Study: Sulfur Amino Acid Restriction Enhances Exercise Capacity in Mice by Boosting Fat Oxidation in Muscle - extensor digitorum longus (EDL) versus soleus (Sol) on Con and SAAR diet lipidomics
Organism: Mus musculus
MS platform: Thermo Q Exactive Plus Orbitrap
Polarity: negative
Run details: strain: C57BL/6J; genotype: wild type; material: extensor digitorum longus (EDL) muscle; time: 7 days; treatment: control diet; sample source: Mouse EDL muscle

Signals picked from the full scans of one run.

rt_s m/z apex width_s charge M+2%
1070 744.291 9.9e4 18 - -
1070 923.404 9.5e4 13 - -
1070 773.639 7.7e4 53 - -
1070 905.744 7.2e4 15 - -
1071 325.311 6.6e4 18 - -
1072 921.740 4.5e5 13 1 -
1072 795.591 2.1e5 17 1 -
1072 897.696 1.2e5 10 - -
1072 834.604 1.0e5 24 - -
1072 809.610 8.7e4 15 - -
1072 787.791 6.8e4 15 - -
1074 831.606 2.4e5 10 1 43
1074 959.754 8.4e4 15 - -
1074 827.623 8.1e4 7 - -
1074 955.764 6.8e4 14 - -
1075 708.674 1.5e5 102 - -
1075 968.885 9.5e4 105 - -
1075 815.823 8.1e4 7 - -
1077 639.631 1.3e5 27 1 -
1078 768.711 1.5e5 11 1 -
1078 798.720 1.2e5 11 1 -
1078 811.730 8.4e4 14 - -
1078 742.332 7.1e4 31 - -
1078 389.273 6.7e4 8 - -
1079 923.711 2.7e5 14 1 62
1079 255.365 7.3e4 24 - -
1081 694.673 2.5e5 10 - -
1081 873.864 1.4e5 10 1 -
1081 931.760 1.0e5 18 - -
1081 633.619 8.9e4 29 - -
1081 957.851 7.3e4 39 - -
1082 977.749 1.2e5 11 - -
1082 981.770 1.0e5 150 - -
1084 459.327 4.8e5 217 - -
1084 736.682 4.2e5 8 1 -
1084 939.850 1.9e5 60 1 -
1084 657.597 1.2e5 28 - -
1084 913.896 1.1e5 10 1 -
1084 717.573 8.9e4 43 - -
1085 619.641 3.7e5 41 1 -
1085 949.727 3.4e5 11 1 64
1085 967.882 1.3e5 53 - -
1085 836.456 1.0e5 10 - -
1086 923.752 9.0e4 25 - -
1088 976.742 1.5e5 15 - -
1088 808.741 1.0e5 13 - -
1088 767.689 9.9e4 129 - -
1088 821.645 6.7e4 48 - -
1091 860.512 4.5e5 14 1 17
1091 605.624 1.7e5 42 1 -
1091 742.984 1.1e5 24 1 -
1092 981.860 4.4e5 13 1 -
1092 950.773 1.3e5 31 - -
1092 957.777 7.6e4 14 - -
1092 907.760 6.7e4 7 - -
1092 307.158 6.4e4 10 - -
1093 782.724 3.2e5 10 1 -
1093 993.789 9.9e4 133 - -
1093 780.709 9.9e4 13 - -
1093 863.618 7.5e4 29 - -
1093 343.140 6.7e4 29 - -
1093 805.612 6.6e4 41 - -
1093 250.145 6.3e4 20 - -
1095 738.699 3.4e5 11 - -
1095 843.854 2.3e5 14 1 -
1095 760.276 1.5e5 24 - -
1095 283.155 6.9e4 8 - -
1095 269.103 6.7e4 15 - -
1095 343.213 6.4e4 24 - -
1096 505.499 1.5e5 13 - -
1096 697.534 1.4e5 8 - -
1096 713.586 8.7e4 116 - -
1096 906.851 7.6e4 6 - -
1096 749.060 6.7e4 29 - -
1096 724.488 6.7e4 13 - -
1098 819.650 1.3e5 81 - -
1098 744.293 9.1e4 28 - -
1098 311.150 8.6e4 110 - -
1098 727.530 7.7e4 32 - -
1098 271.155 7.1e4 28 - -
1098 469.284 7.1e4 11 - -
1098 213.077 7.0e4 10 - -
1098 766.614 6.6e4 36 - -
1098 811.589 6.6e4 8 - -
1098 807.611 6.6e4 36 - -
1099 950.433 1.5e5 11 1 -
1099 750.701 1.1e5 11 - -
1099 598.517 8.9e4 39 - -
1099 992.815 8.5e4 21 - -
1099 283.119 8.2e4 38 - -
1099 331.176 6.5e4 76 - -
1099 347.171 6.4e4 14 - -
1100 826.426 4.8e5 13 1 37
1100 994.794 8.2e4 62 - -
1100 659.672 6.8e4 17 - -
1102 751.693 1.5e5 126 - -
1102 976.789 1.3e5 15 1 -
1102 789.664 8.6e4 116 - -
1102 253.145 6.8e4 13 - -
1102 217.108 6.6e4 15 - -
